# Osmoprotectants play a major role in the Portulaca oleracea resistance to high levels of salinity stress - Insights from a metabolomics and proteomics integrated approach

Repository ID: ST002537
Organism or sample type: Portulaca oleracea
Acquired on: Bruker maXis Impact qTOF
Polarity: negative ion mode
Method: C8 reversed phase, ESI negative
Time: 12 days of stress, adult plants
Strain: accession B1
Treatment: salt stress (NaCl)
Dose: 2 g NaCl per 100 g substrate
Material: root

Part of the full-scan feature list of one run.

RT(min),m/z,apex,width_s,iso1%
2.02,965.999,1.0e3,12,-
2.37,833.518,2.5e3,5,-
2.47,695.466,2.5e3,6,-
2.51,966.000,8.7e2,4,-
2.64,687.410,1.3e3,6,-
2.70,619.423,3.8e3,7,49
2.71,607.422,3.5e3,7,32
2.72,965.998,7.9e2,5,-
2.73,675.409,1.2e3,6,-
2.75,671.466,4.1e3,7,37
2.76,739.452,1.3e3,4,-
2.92,621.439,7.5e3,8,-
2.92,689.425,2.2e3,9,-
2.94,557.422,2.1e3,6,-
2.96,622.442,2.8e3,8,-
3.27,459.349,1.9e3,8,-
3.32,360.232,1.4e3,4,-
3.47,601.448,1.2e3,6,-
3.51,714.508,1.1e3,7,-
3.71,699.446,1.1e3,6,-
3.71,586.457,9.0e2,6,-
3.73,617.480,1.8e3,14,-
3.74,585.453,2.2e3,13,-
3.88,587.468,1.2e3,8,-
4.16,374.248,1.2e3,9,-
4.17,602.376,1.2e3,6,-
4.20,487.380,2.2e4,10,26
4.20,601.373,3.0e3,10,-
4.70,613.484,1.3e3,10,-
4.70,645.511,1.2e3,9,-
5.03,806.592,2.0e3,12,46
5.10,889.682,1.1e3,7,-
5.13,888.677,2.1e3,10,-
5.27,501.395,1.2e3,9,-
5.30,629.403,2.9e3,12,-
5.30,471.385,1.8e4,11,28
5.30,515.411,1.6e4,12,33
5.39,310.931,9.4e2,5,-
6.15,384.934,1.0e3,3,-
6.65,658.439,2.2e3,15,-
6.67,543.443,2.9e4,13,31
6.69,657.435,6.1e3,12,-
6.70,499.416,3.1e3,12,35
6.72,384.936,9.0e2,3,-
6.99,310.931,7.4e2,6,-
7.11,384.935,9.6e2,4,-
7.59,384.935,8.9e2,9,-
7.90,571.473,9.9e2,3,-
8.24,686.469,4.1e3,14,-
8.27,571.473,4.4e4,15,32
8.28,685.466,8.7e3,16,-
8.35,527.446,1.4e3,12,-
9.10,384.934,9.3e2,5,-
10.06,599.504,2.3e4,17,35
10.07,713.496,6.5e3,16,38
10.09,601.510,1.6e3,16,-
10.56,384.935,9.2e2,7,-
10.83,384.935,1.0e3,2,-
12.00,384.933,1.0e3,5,-
13.26,384.936,1.1e3,8,-
13.34,384.934,1.0e3,12,-
13.69,384.935,9.3e2,4,-
14.21,384.934,9.6e2,4,-
14.83,384.934,9.3e2,3,-
15.98,384.934,1.0e3,17,-
16.52,384.934,9.4e2,6,-
17.23,384.934,9.0e2,12,-
17.48,384.934,1.1e3,5,-
17.77,384.934,8.4e2,5,-
18.02,384.933,9.9e2,6,-
18.20,384.933,1.1e3,13,-
18.52,322.904,9.7e2,7,-
